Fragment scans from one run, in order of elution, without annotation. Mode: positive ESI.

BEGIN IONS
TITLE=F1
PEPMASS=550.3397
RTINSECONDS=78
184.0730 16
185.0756 7
186.0787 9
491.2734 4
526.3300 3
529.3383 6
544.3435 14
545.3455 4
547.3488 100
550.3444 19
END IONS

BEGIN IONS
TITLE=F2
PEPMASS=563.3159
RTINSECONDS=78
104.1086 4
184.0732 6
186.0770 3
240.0977 3
343.1921 4
479.1877 5
491.2771 13
526.3301 8
529.3415 8
544.3414 13
545.3381 4
547.3499 100
550.3431 40
END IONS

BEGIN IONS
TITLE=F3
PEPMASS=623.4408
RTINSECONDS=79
104.1078 6
184.0730 18
185.0767 5
186.0768 3
550.3300 3
552.3376 9
568.3405 11
570.3481 100
623.4393 40
END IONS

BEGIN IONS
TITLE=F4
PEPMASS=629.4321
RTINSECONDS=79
86.0979 3
184.0734 5
550.3322 3
552.3408 8
568.3433 9
570.3480 100
623.4396 62
629.4312 31
END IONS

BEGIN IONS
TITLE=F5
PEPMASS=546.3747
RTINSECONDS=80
104.1082 12
105.1116 4
184.0743 100
185.0770 25
186.0782 16
526.3317 8
528.3373 31
544.3433 8
544.6253 4
END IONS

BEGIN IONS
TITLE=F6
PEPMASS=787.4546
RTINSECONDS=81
705.4802 16
722.5052 100
787.4608 86
END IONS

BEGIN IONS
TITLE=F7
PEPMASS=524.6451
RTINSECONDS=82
104.1093 7
105.1100 5
164.0089 8
184.0730 90
185.0746 44
186.0776 87
187.0808 31
188.0845 11
195.0018 9
361.2693 12
383.2544 32
401.2623 7
463.2188 19
463.2402 7
481.2362 100
506.3401 45
506.3575 11
506.3806 5
522.6912 13
END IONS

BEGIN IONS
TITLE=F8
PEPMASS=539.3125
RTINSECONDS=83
104.1072 5
319.1964 5
337.2734 3
385.2746 22
455.1881 4
467.2741 6
473.2029 5
502.3311 14
508.2861 11
526.2950 100
539.3143 4
END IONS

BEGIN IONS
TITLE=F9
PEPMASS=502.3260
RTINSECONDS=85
184.0741 54
203.1792 4
269.2274 5
287.2393 5
330.2807 7
359.2068 4
361.2755 100
478.3347 5
484.2831 35
485.3486 11
496.3428 75
END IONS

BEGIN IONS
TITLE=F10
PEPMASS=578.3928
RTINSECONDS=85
184.0737 13
502.3311 6
507.2503 20
520.3409 100
566.3232 27
578.3932 8
END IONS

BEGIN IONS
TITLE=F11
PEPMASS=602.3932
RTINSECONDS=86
184.0732 12
291.2330 3
520.3398 7
526.3323 5
544.3405 100
573.4000 14
590.4285 37
602.3932 8
END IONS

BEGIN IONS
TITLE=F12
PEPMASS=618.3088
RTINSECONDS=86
184.0731 10
502.2607 5
526.3286 7
544.3398 100
558.2875 10
559.1667 5
573.4013 6
590.4277 16
602.3331 4
602.3887 6
618.3091 69
END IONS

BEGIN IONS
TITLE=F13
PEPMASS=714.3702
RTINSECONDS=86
184.0736 7
502.3297 4
520.3408 100
618.1814 7
655.3861 3
661.4534 5
678.4803 28
714.3701 16
END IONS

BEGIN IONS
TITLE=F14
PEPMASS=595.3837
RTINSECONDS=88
184.0737 56
552.3439 5
570.3558 79
595.3821 100
END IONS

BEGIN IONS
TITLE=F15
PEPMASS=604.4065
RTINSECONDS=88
184.0732 40
528.3454 4
546.3552 100
570.3542 14
595.3181 7
595.3815 83
604.4062 11
END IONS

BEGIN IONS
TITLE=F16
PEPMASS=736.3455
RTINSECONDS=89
184.0728 20
483.2481 6
528.3403 4
542.3218 31
546.3544 100
570.3588 5
595.3848 24
604.4088 8
617.1801 4
618.1840 22
676.2337 5
END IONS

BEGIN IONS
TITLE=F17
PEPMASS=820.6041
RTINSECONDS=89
177.1128 2
184.0715 2
483.2512 6
518.3206 1
528.3427 1
542.3231 25
542.3865 1
546.3542 22
570.3543 1
592.3394 1
595.3822 8
604.4101 3
616.1767 2
617.1752 3
618.1830 19
635.3829 7
676.2397 4
719.4858 3
736.1205 1
736.2040 2
736.2714 2
736.3465 4
736.4022 1
736.4420 2
736.5236 12
803.5711 2
818.0096 1
820.6002 100
END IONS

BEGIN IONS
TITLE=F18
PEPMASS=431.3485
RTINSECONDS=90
59.0641 31
134.9792 4
152.9895 4
184.8561 5
195.0369 100
219.0726 5
227.1252 3
228.1325 6
235.0697 5
237.0834 69
252.9605 7
268.9514 11
285.0131 7
295.0111 6
305.2155 5
310.9961 9
329.0090 24
353.0474 5
371.0555 62
371.2381 3
371.2843 15
431.3470 13
END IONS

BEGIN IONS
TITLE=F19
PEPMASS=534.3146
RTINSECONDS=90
162.9554 5
184.0739 64
337.2750 4
475.2216 17
502.3287 19
520.3409 100
END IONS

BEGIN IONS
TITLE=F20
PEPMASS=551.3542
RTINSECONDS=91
184.0742 99
528.3443 17
529.3768 5
546.3560 100
551.3565 52
END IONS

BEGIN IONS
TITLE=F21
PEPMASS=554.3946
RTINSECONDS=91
184.0740 46
478.3296 4
496.3412 100
546.3563 16
551.3559 21
554.3940 9
END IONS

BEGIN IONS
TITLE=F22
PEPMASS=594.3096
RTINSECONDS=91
184.0742 46
478.3312 5
496.3392 100
534.2820 4
535.2680 4
546.3563 10
551.3574 12
554.3943 7
594.3098 57
END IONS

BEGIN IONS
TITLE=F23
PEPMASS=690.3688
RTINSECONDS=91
184.0735 27
478.3295 4
496.3405 100
594.3104 13
630.1935 4
690.3690 16
END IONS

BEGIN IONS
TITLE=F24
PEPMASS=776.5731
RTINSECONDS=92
184.0744 20
478.3319 4
496.3394 97
591.3582 10
630.1921 6
690.3706 17
690.5263 11
776.5734 100
END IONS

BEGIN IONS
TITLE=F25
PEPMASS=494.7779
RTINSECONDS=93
165.0902 7
209.1164 5
217.0170 3
227.1265 3
247.2056 10
291.2304 10
315.1810 61
400.3424 20
441.3203 100
458.3479 82
END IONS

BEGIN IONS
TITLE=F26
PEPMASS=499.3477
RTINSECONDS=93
59.0624 1
104.1081 2
105.1102 1
184.0734 15
185.0766 9
186.0772 12
187.0810 3
247.2069 2
291.2341 2
315.1810 11
400.3440 5
411.0473 1
441.3208 24
458.3470 26
481.3413 6
494.3280 1
497.7652 1
499.3499 100
END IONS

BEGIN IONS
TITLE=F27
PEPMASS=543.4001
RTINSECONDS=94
146.9819 4
313.2759 16
459.2493 100
518.3228 90
543.4035 3
END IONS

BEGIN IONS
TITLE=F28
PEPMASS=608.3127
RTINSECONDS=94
387.2924 4
409.2687 4
459.2493 17
518.3196 18
533.2660 49
543.3218 3
592.3367 100
608.3093 18
END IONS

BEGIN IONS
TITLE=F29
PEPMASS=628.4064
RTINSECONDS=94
184.0728 24
409.2753 3
459.2513 9
518.3183 12
533.2634 29
549.2385 6
552.3441 3
570.3547 100
592.3363 59
608.3091 21
628.4068 9
END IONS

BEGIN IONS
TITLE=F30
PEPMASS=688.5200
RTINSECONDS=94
177.1115 3
184.0731 11
409.2817 2
459.2475 3
496.3388 2
503.3050 23
518.3212 5
533.2634 11
552.3470 3
570.3565 64
592.3397 22
608.3143 7
628.4109 5
671.4979 3
688.5205 100
END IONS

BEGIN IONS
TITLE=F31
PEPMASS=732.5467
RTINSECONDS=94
177.1111 4
184.0746 4
496.3407 6
503.3057 15
533.2621 5
547.3281 7
570.3540 27
592.3369 11
608.3147 4
688.5211 100
732.5472 49
END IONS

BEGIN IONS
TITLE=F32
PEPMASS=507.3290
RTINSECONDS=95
104.1081 4
184.0736 100
257.2504 4
313.2754 22
363.2890 29
419.2545 6
445.2777 4
478.3292 36
487.3632 4
496.3395 23
504.3123 21
504.3450 17
504.3881 5
507.3307 52
END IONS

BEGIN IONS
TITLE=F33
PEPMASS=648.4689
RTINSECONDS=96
177.1122 3
415.2552 3
459.2800 23
600.4590 20
627.4753 4
631.4385 5
644.3221 6
644.4925 100
648.4692 23
END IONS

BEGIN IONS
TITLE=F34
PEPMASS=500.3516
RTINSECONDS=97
104.1096 2
105.1118 3
106.1097 1
184.0740 16
185.0754 6
186.0776 13
187.0833 3
188.0819 4
482.3349 5
482.3438 4
500.3510 100
END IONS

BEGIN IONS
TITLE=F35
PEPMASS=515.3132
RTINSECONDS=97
86.0981 3
104.1079 25
162.9456 6
184.0741 11
185.0774 4
186.0798 6
240.1003 6
313.2749 15
316.9514 3
419.1888 6
419.2569 3
431.1920 7
449.1968 9
475.2137 8
478.2622 15
478.3292 57
482.3402 9
500.3525 100
515.3146 28
END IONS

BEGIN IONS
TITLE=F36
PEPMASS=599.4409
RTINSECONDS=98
104.1079 13
184.0741 23
552.3453 10
570.3571 56
599.4411 100
END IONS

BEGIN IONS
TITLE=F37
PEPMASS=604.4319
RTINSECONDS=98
184.0734 3
546.3578 18
552.3423 5
570.3555 28
599.4409 100
END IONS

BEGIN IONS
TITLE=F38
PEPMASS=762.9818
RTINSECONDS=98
104.1079 11
184.0737 6
478.3300 9
515.3142 17
546.3560 34
570.3552 20
587.4107 4
599.4396 100
604.3530 6
604.4404 19
762.9792 26
END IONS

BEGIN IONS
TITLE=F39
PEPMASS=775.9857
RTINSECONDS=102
184.0739 10
478.3297 11
496.3406 100
690.3735 9
END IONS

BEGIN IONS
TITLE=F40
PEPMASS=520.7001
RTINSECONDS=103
104.1081 8
146.9822 3
184.0735 57
313.2751 13
459.2490 100
460.2520 8
461.2547 39
502.3304 13
518.3217 89
518.6979 3
END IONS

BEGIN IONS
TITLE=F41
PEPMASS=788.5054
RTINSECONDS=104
184.0737 25
554.3618 4
572.3708 94
594.3663 4
728.3147 15
788.5103 100
END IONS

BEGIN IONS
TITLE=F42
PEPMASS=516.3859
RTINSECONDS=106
184.0741 100
313.2751 10
419.2597 4
478.3309 24
496.3398 93
499.3656 5
516.3904 8
END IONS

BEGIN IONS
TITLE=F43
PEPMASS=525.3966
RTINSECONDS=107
104.1075 15
105.1109 7
177.1125 5
184.0730 73
185.0763 42
186.0776 52
187.0801 11
239.1490 100
342.2970 5
407.3369 57
424.3655 72
505.3539 4
507.3534 43
523.7028 4
END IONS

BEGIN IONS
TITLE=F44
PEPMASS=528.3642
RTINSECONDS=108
184.0728 8
185.0754 5
186.0776 7
239.1503 4
407.3392 4
424.3641 5
469.2911 13
507.3522 9
525.3652 100
528.3643 36
END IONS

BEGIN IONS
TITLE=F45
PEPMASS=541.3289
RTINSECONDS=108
104.1076 20
162.9466 4
184.0733 17
185.0759 5
240.0999 4
321.2109 4
339.2898 12
387.2923 4
407.3404 4
424.3663 6
425.2655 6
445.2026 5
457.2043 9
469.2911 35
475.2171 7
501.2298 4
504.2796 8
504.3455 34
507.3537 8
523.3593 6
525.3651 100
528.3633 83
END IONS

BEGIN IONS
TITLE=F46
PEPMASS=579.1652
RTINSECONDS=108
117.0107 4
162.9484 2
184.0719 7
223.0531 3
279.1123 4
321.2106 4
335.1754 3
339.2318 2
339.2895 5
433.1538 4
445.1961 2
445.2656 2
457.2036 3
469.2912 6
475.2139 12
504.2808 5
504.3466 18
511.7997 2
521.3392 4
522.3469 2
525.3598 14
528.3237 13
528.3771 4
541.3303 47
541.3709 32
549.1553 44
560.2961 3
579.1658 100
END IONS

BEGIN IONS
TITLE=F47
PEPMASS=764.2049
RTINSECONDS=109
321.2140 4
445.2017 5
475.2178 7
501.2260 5
504.2778 11
541.3285 11
560.3024 17
570.1723 78
570.3563 7
620.3226 100
620.3890 7
764.1968 67
END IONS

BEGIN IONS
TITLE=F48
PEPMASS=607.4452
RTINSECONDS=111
184.0740 4
501.2392 21
540.3693 8
548.3722 23
560.3140 100
607.4466 7
END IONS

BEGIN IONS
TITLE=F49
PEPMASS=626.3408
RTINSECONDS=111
104.1078 9
184.0723 4
463.2222 7
485.2696 5
501.2388 19
504.2749 3
510.3591 6
540.3710 12
544.3366 11
548.3723 17
560.3123 100
566.3196 5
607.3788 8
607.4451 13
626.3361 18
END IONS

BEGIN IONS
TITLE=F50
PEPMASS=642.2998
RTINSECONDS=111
184.0752 5
463.2228 5
485.2642 15
501.2357 18
539.2084 9
540.3699 10
544.3445 29
548.3730 26
549.3644 3
560.3137 100
566.3141 5
601.1508 4
607.3812 4
607.4508 9
625.4444 3
626.3369 22
626.4600 93
642.3075 12
END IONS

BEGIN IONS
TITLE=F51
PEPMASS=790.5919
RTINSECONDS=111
547.3347 14
591.3605 7
746.5659 100
790.5941 63
END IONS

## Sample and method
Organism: Mus musculus
Run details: method: QTOF positive mode; material: plasma; treatment: control diet (maternal); time: 10.5 months of age
Study: Metabolomics Workbench ST000779 - GNPS - Lipidomics pilot project for mice exposure to bisphenol A and high fat diets
Keywords: Metabolomics Workbench, ST000779, MS analysis
MassIVE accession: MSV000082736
